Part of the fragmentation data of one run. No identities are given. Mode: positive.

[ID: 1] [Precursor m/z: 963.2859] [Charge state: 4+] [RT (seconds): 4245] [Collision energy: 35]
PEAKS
(1911.9343 100)
(1984.6586 19)
(1999.5441 18)
(1997.9445 16)
(1988.3699 12)
(1976.9840 12)
(1962.1945 11)
(1969.8734 10)
(1207.4402 10)
(1961.4286 8)
(1960.4847 7)
(1996.3566 6)
(1923.2068 6)
(1974.3073 5)
(1959.6212 5)
(1137.4147 5)
(1950.8239 5)
(1939.7155 5)
(1945.0602 5)
(1036.9097 4)
(742.4459 4)
(1972.7968 4)
(1896.5247 4)
(1980.6495 3)
(1964.4133 3)

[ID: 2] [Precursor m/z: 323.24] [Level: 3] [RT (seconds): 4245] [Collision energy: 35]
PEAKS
(305.2249 100)
(245.2856 96)
(171.3273 68)
(247.3559 66)
(295.2940 65)
(169.1184 52)
(197.0408 41)
(279.2915 33)
(183.2274 28)
(123.0261 23)
(262.7306 14)
(280.9384 10)
(287.1424 7)

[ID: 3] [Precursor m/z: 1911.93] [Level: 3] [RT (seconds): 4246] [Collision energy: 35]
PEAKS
(1872.7935 100)
(1892.5452 96)
(1870.0042 91)
(1898.3921 49)
(1843.7061 19)
(1862.7292 15)
(1876.5981 15)
(1887.3970 14)
(1860.6389 13)
(1882.1013 13)
(1885.0457 12)
(1906.8772 12)
(1858.0149 11)
(1199.1355 10)
(1737.1260 10)
(641.4078 9)
(1875.1155 7)
(1738.0767 7)
(1810.6399 6)
(1878.0576 6)
(1910.2214 5)
(1904.9460 5)
(1686.1428 5)
(1825.4548 4)
(1203.4595 4)
(1847.5259 4)
(1778.3242 3)
(1819.4026 3)

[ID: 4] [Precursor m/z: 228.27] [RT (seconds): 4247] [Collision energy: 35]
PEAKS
(193.0698 100)
(211.0912 63)
(175.1285 51)
(210.1988 41)
(151.0303 5)
(84.9219 4)
(186.9608 4)
(71.0583 3)

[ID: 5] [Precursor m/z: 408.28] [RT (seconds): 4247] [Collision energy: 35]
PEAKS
(355.4062 100)
(392.1315 89)
(143.1498 72)
(235.0996 49)
(265.2798 46)
(286.9549 40)
(373.1411 25)
(317.0529 20)
(302.1673 20)

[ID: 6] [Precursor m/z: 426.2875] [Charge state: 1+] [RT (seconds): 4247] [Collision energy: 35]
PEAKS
(408.1623 100)
(409.4190 36)
(185.2220 30)
(408.8105 28)
(281.3127 28)
(267.2645 24)
(385.1369 19)
(263.1360 19)
(291.1099 19)
(382.3618 15)
(363.8308 14)
(367.1201 13)
(326.3264 13)
(373.3279 11)
(349.3236 11)
(196.9648 11)
(232.8611 10)
(268.2819 10)
(315.3352 9)
(303.3029 8)
(234.2281 8)
(336.1714 8)
(377.2343 7)
(162.8958 7)
(341.0513 7)
(319.3847 7)
(306.9606 7)
(391.0569 6)

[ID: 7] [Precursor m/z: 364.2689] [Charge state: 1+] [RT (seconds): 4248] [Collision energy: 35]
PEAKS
(305.1348 100)
(315.1076 69)
(328.8457 67)
(347.3038 57)
(190.9495 51)
(346.1859 39)
(161.1085 33)
(249.2163 26)
(193.2401 24)
(323.0044 23)
(333.7677 23)
(318.8929 22)
(214.9047 20)
(285.1846 16)
(311.8555 15)
(294.8263 15)
(227.1193 13)
(332.9858 12)
(299.7713 11)
(235.2590 10)
(287.0043 9)
(151.0993 9)
(239.2529 7)
(277.2659 7)

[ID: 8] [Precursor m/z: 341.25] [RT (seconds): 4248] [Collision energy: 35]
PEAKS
(323.2572 100)
(247.2175 4)
(305.3058 4)

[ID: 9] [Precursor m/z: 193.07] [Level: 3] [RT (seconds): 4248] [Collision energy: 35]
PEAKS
(175.1180 100)
(147.0830 12)
(94.7818 7)
(135.0311 6)
(133.0630 5)
(109.0339 5)
(148.8821 4)
(165.0763 4)

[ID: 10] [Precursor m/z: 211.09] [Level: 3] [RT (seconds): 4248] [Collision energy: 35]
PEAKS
(193.1123 100)
(175.1127 83)
(147.0856 20)
(129.0992 7)
(169.2394 5)
(133.0688 4)
(104.9806 3)
(141.1084 3)

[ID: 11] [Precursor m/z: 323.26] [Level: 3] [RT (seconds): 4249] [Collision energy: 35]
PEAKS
(305.3124 100)
(245.3956 55)
(168.9603 48)
(287.3695 43)
(155.0445 23)
(259.0331 21)
(295.2982 20)
(158.9163 20)
(173.2911 17)
(239.2725 16)
(247.3418 15)
(137.0465 14)
(281.5014 14)
(183.2642 13)
(201.1280 12)
(165.3995 12)
(263.3609 11)
(195.2406 10)
(267.5106 9)
(189.2548 8)
(277.3080 7)
(170.9254 6)
(124.7607 5)
(94.9431 5)
(241.1737 5)
(133.0903 4)

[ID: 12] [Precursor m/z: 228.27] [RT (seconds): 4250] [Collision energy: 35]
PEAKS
(193.1207 100)
(211.0874 94)
(175.1765 49)
(210.2428 35)
(186.8908 9)
(207.0643 8)
(84.9433 7)
(96.9711 3)

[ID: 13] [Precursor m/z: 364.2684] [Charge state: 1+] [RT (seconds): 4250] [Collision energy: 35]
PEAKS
(346.1469 100)
(305.1441 93)
(347.2606 70)
(285.2240 33)
(277.1786 32)
(276.2098 30)
(226.2695 29)
(169.1412 26)
(275.2070 25)
(207.0395 23)
(185.1852 22)
(117.0911 20)
(126.8482 16)
(227.0462 14)
(135.0667 11)
(217.2269 11)
(121.0231 10)
(244.8783 10)
(215.1368 10)
(329.3000 9)
(198.9290 8)
(211.0314 8)
(149.1060 8)
(292.2447 8)
(197.2254 7)
(123.1209 7)
(315.1298 7)
(218.2407 6)

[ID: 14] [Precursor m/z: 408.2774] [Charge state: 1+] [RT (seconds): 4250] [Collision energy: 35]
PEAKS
(390.4183 100)
(373.2227 29)
(359.0999 29)
(391.3511 25)
(348.0161 20)
(215.1655 18)
(363.2155 17)
(265.7140 17)
(355.3793 13)
(306.2273 10)
(273.2386 10)
(287.2740 9)
(343.3928 8)
(198.9914 7)
(337.2224 7)
(388.3130 7)
(126.9519 6)
(380.3203 6)
(279.0749 6)
(139.0790 6)
(275.1498 6)
(323.1849 5)
(357.2042 5)
(365.0779 5)
(268.9349 5)
(318.0625 5)
(364.1710 5)
(231.0316 4)

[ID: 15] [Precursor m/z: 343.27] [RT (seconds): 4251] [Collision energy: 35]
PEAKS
(325.2379 100)
(307.0763 5)

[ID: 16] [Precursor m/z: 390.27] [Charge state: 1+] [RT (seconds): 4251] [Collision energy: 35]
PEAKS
(341.3146 100)
(355.2236 74)
(359.3594 26)
(373.3353 23)
(372.6664 19)
(381.1471 7)
(245.0492 6)
(233.1378 4)
(196.0602 3)
(358.7086 3)

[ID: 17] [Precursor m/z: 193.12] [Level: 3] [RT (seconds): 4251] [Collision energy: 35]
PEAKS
(175.1869 100)
(133.2417 15)
(147.0734 6)

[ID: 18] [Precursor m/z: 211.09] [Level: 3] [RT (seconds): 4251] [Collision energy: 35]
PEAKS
(193.1299 100)
(175.1580 85)
(110.8666 12)
(118.9762 5)
(108.9527 4)
(154.5951 3)

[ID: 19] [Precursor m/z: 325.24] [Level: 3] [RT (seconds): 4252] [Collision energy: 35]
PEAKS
(307.3126 100)
(247.2924 37)
(241.4050 14)
(165.1693 12)
(116.9792 10)
(283.3776 10)
(171.0582 10)
(197.2137 10)
(223.4063 9)
(225.1604 8)
(168.9668 6)
(226.8694 6)
(92.7763 5)
(155.1268 5)
(185.3173 5)
(255.1303 5)
(172.9306 5)
(181.0255 5)
(243.0570 5)
(256.2928 5)
(163.1139 5)
(183.1020 4)
(146.9723 4)
(137.0244 4)
(151.4058 4)
(297.3273 4)
(109.1168 4)
(94.8265 4)

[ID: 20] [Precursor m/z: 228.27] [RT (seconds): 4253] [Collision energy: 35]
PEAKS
(193.0968 100)
(211.1846 74)
(210.1880 68)
(175.0231 48)
(186.8317 23)
(71.0067 18)
(84.9087 16)
(108.9983 6)
(113.1052 5)
(133.0381 4)
(129.0392 3)

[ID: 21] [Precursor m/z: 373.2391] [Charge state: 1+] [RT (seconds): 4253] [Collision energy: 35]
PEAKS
(355.2551 100)
(310.0574 8)
(279.0921 7)
(355.9808 7)
(325.8088 6)
(331.8083 5)
(243.2365 5)
(265.1707 5)
(356.7305 4)
(327.3991 4)
(183.1748 4)
(285.2533 3)
(191.8949 3)
(261.7141 3)
(338.3043 3)
(353.0804 3)

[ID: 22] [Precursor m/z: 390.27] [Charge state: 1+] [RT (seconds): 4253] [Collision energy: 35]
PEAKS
(341.3608 100)
(355.1854 64)
(373.3012 21)
(358.9599 10)
(349.1037 7)
(380.9997 5)
(264.2983 5)
(322.8890 4)
(337.0951 4)
(267.7811 4)
(208.9433 4)
(257.0912 4)
(313.0366 3)
(300.0784 3)
(345.2203 3)

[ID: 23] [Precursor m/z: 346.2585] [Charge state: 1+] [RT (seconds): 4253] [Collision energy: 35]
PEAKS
(328.3464 100)
(293.2692 59)
(221.1593 53)
(269.0299 42)
(329.0546 36)
(275.1366 32)
(310.7512 31)
(227.1425 31)
(223.2409 25)
(300.1586 22)
(281.1313 21)
(169.1173 20)
(296.2869 18)
(167.1866 12)
(297.0524 12)
(239.2188 11)
(261.0132 11)
(173.0237 10)
(326.2738 9)
(151.0557 8)
(289.9153 7)
(283.2024 6)
(214.8500 6)
(205.1534 5)
(193.0273 5)
(257.2400 4)
(189.1656 3)

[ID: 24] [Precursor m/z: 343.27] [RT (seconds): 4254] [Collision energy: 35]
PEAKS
(325.2646 100)
(307.3407 4)

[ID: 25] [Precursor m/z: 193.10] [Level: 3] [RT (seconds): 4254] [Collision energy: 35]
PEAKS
(175.1692 100)
(146.9805 24)
(120.7911 9)
(135.1334 7)
(133.1925 6)
(148.8898 5)

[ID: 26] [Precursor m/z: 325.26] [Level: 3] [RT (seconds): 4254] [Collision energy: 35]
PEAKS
(307.3088 100)
(247.0909 64)
(151.3988 28)
(283.3421 14)
(169.1515 12)
(224.8296 12)
(171.0105 12)
(185.1376 11)
(158.9990 10)
(211.0697 10)
(251.2797 10)
(123.0620 9)
(165.0642 8)
(243.5112 8)
(305.2271 7)
(143.0134 7)
(131.1322 6)
(183.2260 6)
(191.1984 6)
(197.1330 6)
(249.1204 6)
(229.3620 5)
(269.0743 5)
(279.0707 5)
(180.9629 4)
(219.0993 4)
(120.8830 4)
(209.2534 4)

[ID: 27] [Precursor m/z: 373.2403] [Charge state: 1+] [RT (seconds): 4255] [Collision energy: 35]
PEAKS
(355.2979 100)
(299.3078 37)
(211.1231 33)
(284.1840 33)
(327.0941 31)
(338.2817 27)
(233.2060 24)
(260.9334 22)
(336.9181 19)
(271.2681 13)
(183.1129 12)
(298.3015 9)
(265.3242 8)

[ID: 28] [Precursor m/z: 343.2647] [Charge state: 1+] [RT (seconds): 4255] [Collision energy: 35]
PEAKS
(325.3038 100)
(324.6991 10)

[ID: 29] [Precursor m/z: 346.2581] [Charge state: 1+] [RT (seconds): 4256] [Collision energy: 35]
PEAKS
(327.9138 100)
(329.1115 93)
(297.0191 77)
(275.2305 60)
(293.2560 47)
(315.0211 39)
(257.1494 26)
(241.1242 24)
(213.1480 22)
(155.0301 22)
(183.0102 20)
(310.9686 17)
(309.8358 16)
(253.2508 15)
(336.7011 15)
(211.1398 14)
(133.0961 14)
(223.2350 14)
(179.2244 14)
(305.1160 12)
(287.2238 12)
(239.1038 11)
(255.0332 10)
(292.1999 10)
(128.1381 9)
(237.0634 9)
(169.0801 8)
(331.7450 8)

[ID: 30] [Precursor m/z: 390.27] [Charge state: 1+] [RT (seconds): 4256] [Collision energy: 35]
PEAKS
(341.3414 100)
(355.2506 74)
(373.2502 36)
(359.2029 8)
(323.1961 5)
(230.8246 3)
(239.0506 3)
(346.6981 3)

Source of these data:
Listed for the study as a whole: food metagenome, blank sample
Mass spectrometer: LTQ-FT (Thermo Fisher Scientific)
Sample: food: Yogurt; organism: food metagenome
Data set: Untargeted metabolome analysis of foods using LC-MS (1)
